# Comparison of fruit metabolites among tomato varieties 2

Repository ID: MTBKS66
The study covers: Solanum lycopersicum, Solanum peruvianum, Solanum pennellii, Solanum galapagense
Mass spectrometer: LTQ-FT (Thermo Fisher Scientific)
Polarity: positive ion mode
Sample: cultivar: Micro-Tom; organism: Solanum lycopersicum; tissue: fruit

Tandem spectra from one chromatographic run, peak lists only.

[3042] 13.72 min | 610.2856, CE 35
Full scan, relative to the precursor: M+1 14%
strong (>30%): 397.1990 398.1971 448.2407 449.2266 578.1864
medium (5-30%): 195.1046 196.1897 236.2282 365.2411 366.2381 369.2646 436.1260 437.2074
weak (<5%): 174.1924 237.1577 337.2532 349.2234 368.3182 381.2280 414.2648 435.2194 592.3756 593.3757

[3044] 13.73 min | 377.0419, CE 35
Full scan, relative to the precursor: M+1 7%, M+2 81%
strong (>30%): 307.9485 309.0164

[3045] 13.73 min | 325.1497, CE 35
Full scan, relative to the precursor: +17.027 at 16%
strong (>30%): 268.1772 269.1927
weak (<5%): 204.1578 213.1389 279.1740 282.0241 288.8642 307.2491 315.7223

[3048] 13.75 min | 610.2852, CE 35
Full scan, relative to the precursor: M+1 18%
strong (>30%): 397.2115 398.2551 448.2355 449.2964 578.1850
medium (5-30%): 195.0695 236.2068 365.2590 366.2634 368.2061 369.1450 436.1567 437.2531
weak (<5%): 174.2121 192.1953 196.0900 224.2076 237.1953 381.2870 435.2419 592.2228 593.3067

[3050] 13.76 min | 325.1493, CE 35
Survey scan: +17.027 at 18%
strong (>30%): 268.1696 269.1802
medium (5-30%): 288.8739
weak (<5%): 163.0624 212.1520 213.0389 282.1654 307.0552 308.0693 316.1055

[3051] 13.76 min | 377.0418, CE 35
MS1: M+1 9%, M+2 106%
strong (>30%): 308.9526
medium (5-30%): 307.9764

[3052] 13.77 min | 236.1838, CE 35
strong (>30%): 166.1138
weak (<5%): 218.1710

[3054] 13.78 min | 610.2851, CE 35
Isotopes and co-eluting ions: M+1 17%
strong (>30%): 397.2670 398.2701 448.2625 449.2175 578.2134
medium (5-30%): 195.0497 196.1055 236.2131 365.1669 366.1978 368.1907 369.1929 436.1990 437.2445
weak (<5%): 174.2051 192.1489 224.1194 237.2578 337.2817 381.2297 435.3882 592.2551 593.2877

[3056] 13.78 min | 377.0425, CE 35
strong (>30%): 308.0445 309.0018

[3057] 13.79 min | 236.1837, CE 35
strong (>30%): 166.0903
medium (5-30%): 151.0764
weak (<5%): 218.2576 221.1558

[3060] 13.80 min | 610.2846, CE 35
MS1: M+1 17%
strong (>30%): 397.2158 398.2223 448.2517 449.2325 578.2448
medium (5-30%): 195.0656 196.1955 236.1357 365.3578 366.2144 368.2427 369.2938 436.2941 437.1996
weak (<5%): 174.1528 224.2207 237.1537 337.1644 349.2226 381.3006 561.1550 577.2795 592.3184 593.1918

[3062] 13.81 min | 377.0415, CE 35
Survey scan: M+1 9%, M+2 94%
strong (>30%): 309.0446
medium (5-30%): 308.0453

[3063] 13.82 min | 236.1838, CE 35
strong (>30%): 166.1767
medium (5-30%): 151.1723 180.1274 221.1142
weak (<5%): 218.0301

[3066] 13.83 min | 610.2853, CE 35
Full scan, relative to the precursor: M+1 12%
strong (>30%): 397.2398 398.2314 448.1857 449.1931 578.2404
medium (5-30%): 195.0689 196.0970 236.2014 365.2580 366.2687 369.2237 436.2051 437.1455
weak (<5%): 174.1227 224.2635 237.2479 334.3998 337.3104 349.2011 368.2657 381.2740 405.3210 414.3414 435.4917 592.2775 593.4118

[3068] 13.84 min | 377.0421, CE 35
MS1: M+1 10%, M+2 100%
strong (>30%): 308.0014 308.9622

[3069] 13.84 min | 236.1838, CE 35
strong (>30%): 86.0856 87.1940
medium (5-30%): 166.1932

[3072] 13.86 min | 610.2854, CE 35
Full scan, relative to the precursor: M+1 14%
strong (>30%): 397.2269 398.2469 448.2530 449.2369 578.2910
medium (5-30%): 195.1500 196.1773 236.2496 237.2522 365.2428 366.2664 368.2730 369.3195 436.2255 437.2226
weak (<5%): 174.1468 224.1192 337.2678 435.2266 577.0953 592.3799 593.2303

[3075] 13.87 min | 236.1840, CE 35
strong (>30%): 166.2060
medium (5-30%): 151.1184
weak (<5%): 180.1632 208.2030 218.2184

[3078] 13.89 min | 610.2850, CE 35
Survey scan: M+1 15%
strong (>30%): 397.2103 398.1967 448.1830 449.1853 578.2343
medium (5-30%): 195.1245 365.2734 366.2566 368.2502 369.3328 436.1749 437.1635 592.3157
weak (<5%): 196.1398 224.0482 236.1123 237.2332 337.3022 349.2565 367.2441 404.9158 434.2805 435.1889 593.2129

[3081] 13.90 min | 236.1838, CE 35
strong (>30%): 86.0864
medium (5-30%): 166.1605

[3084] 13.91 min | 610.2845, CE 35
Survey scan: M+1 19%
strong (>30%): 397.1818 398.2150 448.1806 449.2177 578.2693
medium (5-30%): 195.0631 196.1382 236.1657 365.1713 366.2084 368.1398 369.2300 436.2839 437.2125
weak (<5%): 174.0871 237.2568 337.2072 354.1812 435.3748 577.2725 592.2095 593.2418

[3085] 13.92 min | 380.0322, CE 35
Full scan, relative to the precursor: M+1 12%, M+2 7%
strong (>30%): 311.9354

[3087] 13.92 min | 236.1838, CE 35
strong (>30%): 86.0903 87.1236
medium (5-30%): 166.1816

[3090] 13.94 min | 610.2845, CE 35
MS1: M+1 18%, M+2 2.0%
strong (>30%): 397.2491 398.2394 448.1589 449.2044 578.2032
medium (5-30%): 195.0968 365.2859 366.2328 368.2435 369.3157 436.1071 437.2440
weak (<5%): 196.1056 224.1797 236.2140 237.1952 337.2687 380.1359 381.2504 435.2178 592.1247 593.3137

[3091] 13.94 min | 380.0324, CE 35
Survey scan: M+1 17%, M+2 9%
strong (>30%): 311.9278

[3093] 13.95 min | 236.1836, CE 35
strong (>30%): 166.1274
medium (5-30%): 151.1120
weak (<5%): 180.2214 221.0982

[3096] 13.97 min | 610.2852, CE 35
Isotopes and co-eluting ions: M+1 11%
strong (>30%): 397.2549 398.2584 448.2100 449.2299 578.2217
medium (5-30%): 195.1233 196.1610 365.2920 366.3114 368.1782 369.1425 436.2194 437.2201
weak (<5%): 174.2152 175.1952 236.2144 237.2575 337.2394 349.1680 414.2578 434.2420 435.3749 592.3599 593.2956

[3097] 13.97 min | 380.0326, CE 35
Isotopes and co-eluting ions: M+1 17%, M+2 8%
strong (>30%): 311.9643

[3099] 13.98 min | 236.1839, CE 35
strong (>30%): 87.1205 166.1127
weak (<5%): 151.1233

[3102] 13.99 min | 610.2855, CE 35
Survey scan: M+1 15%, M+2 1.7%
strong (>30%): 397.2421 398.3481 448.1944 449.2137 578.2757
medium (5-30%): 195.0569 196.1391 236.1715 365.2359 366.2900 368.2291 369.2062 436.2298 437.2328 593.3699
weak (<5%): 174.1110 237.2334 337.2253 367.2748 381.1823 404.1672 414.4589 435.2285 561.2841 577.3194 592.2136

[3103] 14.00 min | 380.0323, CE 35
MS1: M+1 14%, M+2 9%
strong (>30%): 311.9272

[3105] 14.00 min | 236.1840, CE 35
strong (>30%): 166.2012
medium (5-30%): 151.1520
weak (<5%): 179.1837 218.2147 221.1253

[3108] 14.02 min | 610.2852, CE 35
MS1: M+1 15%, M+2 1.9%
strong (>30%): 397.2466 398.3342 448.2360 449.2922 578.2396
medium (5-30%): 195.1516 196.0899 236.1504 237.2355 365.3918 366.2795 369.3416 436.2365 437.1745
weak (<5%): 174.1576 354.2000 368.2668 435.4573 561.2928 592.3964 593.2988

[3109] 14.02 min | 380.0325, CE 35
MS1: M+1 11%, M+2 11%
strong (>30%): 311.9642

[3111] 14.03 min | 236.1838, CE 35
strong (>30%): 166.1770
medium (5-30%): 151.1968
weak (<5%): 180.1510 218.0895 221.1528

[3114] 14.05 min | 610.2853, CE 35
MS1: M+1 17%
strong (>30%): 397.2612 398.2843 448.2751 449.2791 578.2933
medium (5-30%): 195.0898 196.1405 236.2697 365.2208 366.2501 369.3105 436.3697 437.3309
weak (<5%): 224.2543 237.2339 337.2739 368.2564 435.3506 592.3461 593.3633

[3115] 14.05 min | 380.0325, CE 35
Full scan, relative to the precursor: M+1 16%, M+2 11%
strong (>30%): 311.9489

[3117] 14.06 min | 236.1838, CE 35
strong (>30%): 166.2040
medium (5-30%): 151.0142

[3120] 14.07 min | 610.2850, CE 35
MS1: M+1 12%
strong (>30%): 397.2426 398.2317 448.2648 449.2112 578.2488
medium (5-30%): 195.0967 196.1547 236.1509 365.2848 366.3070 368.2761 369.2947 436.1840 437.1415
weak (<5%): 174.1830 224.2103 237.1342 380.3041 434.2014 435.2618 577.2945 592.2241 593.3015

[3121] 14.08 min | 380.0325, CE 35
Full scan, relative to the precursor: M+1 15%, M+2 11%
strong (>30%): 311.9562

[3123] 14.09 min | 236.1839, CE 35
strong (>30%): 151.0889
medium (5-30%): 179.1517 180.1239 190.1913 208.0732 217.2131 218.0594 219.1201 221.2095
weak (<5%): 123.9027 139.8584 147.0726 162.1194 193.2076 204.2514

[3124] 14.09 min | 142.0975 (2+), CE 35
strong (>30%): 98.0819 121.5873 124.0660
medium (5-30%): 60.1104 96.2292 97.1152 100.2236 114.1412 125.1142 130.6081
weak (<5%): 58.1173 99.5824 101.0888

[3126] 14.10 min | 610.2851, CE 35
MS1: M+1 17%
strong (>30%): 397.2330 398.2590 448.2252 449.2316 578.2453
medium (5-30%): 195.0479 196.0812 236.1057 365.1967 366.2211 368.2645 369.2868 436.3341 437.2673
weak (<5%): 224.1264 237.1978 381.2471 434.1355 435.2889 592.3079 593.3329

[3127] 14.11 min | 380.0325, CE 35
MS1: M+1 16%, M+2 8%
strong (>30%): 311.9392

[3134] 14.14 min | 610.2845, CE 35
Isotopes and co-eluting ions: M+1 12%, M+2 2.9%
strong (>30%): 397.1990 398.1970 448.1725 449.2264 578.3057
medium (5-30%): 195.0663 196.1660 236.1986 365.2671 366.2025 368.2429 369.2280 436.1730 437.2169 592.1616 593.3561
weak (<5%): 174.1873 192.1054 224.2564 237.2174 337.2394 349.2346 381.3790 399.3865 435.1848 561.1402

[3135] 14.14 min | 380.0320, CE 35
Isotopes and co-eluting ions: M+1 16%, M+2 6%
strong (>30%): 311.9598

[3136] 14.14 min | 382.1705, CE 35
strong (>30%): 220.1272 313.9600
weak (<5%): 202.0539

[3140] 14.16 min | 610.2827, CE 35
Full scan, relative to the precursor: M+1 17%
strong (>30%): 397.2596 398.2431 448.2018 449.2019 578.2318
medium (5-30%): 195.0298 236.0784 365.1583 366.2083 368.1989 369.2200 436.1592 437.0880 593.2765
weak (<5%): 196.1228 224.1870 237.1874 367.3624 434.2912 435.3235 577.1933 592.3845

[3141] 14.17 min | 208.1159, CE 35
strong (>30%): 138.0595 151.0628 152.1820 167.1056 190.1143
medium (5-30%): 89.1053 133.1334 134.1753 136.1362 145.0457 146.1332 148.0431 148.9766 160.0594 161.9920 184.9815 187.1061 191.1259 193.1812 195.9036
weak (<5%): 121.9371 124.1505 147.0993 176.1302 194.1322

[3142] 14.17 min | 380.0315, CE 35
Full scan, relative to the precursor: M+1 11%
strong (>30%): 311.9345

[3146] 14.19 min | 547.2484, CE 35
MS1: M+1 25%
strong (>30%): 220.1304 382.0093
weak (<5%): 202.2176 503.2415
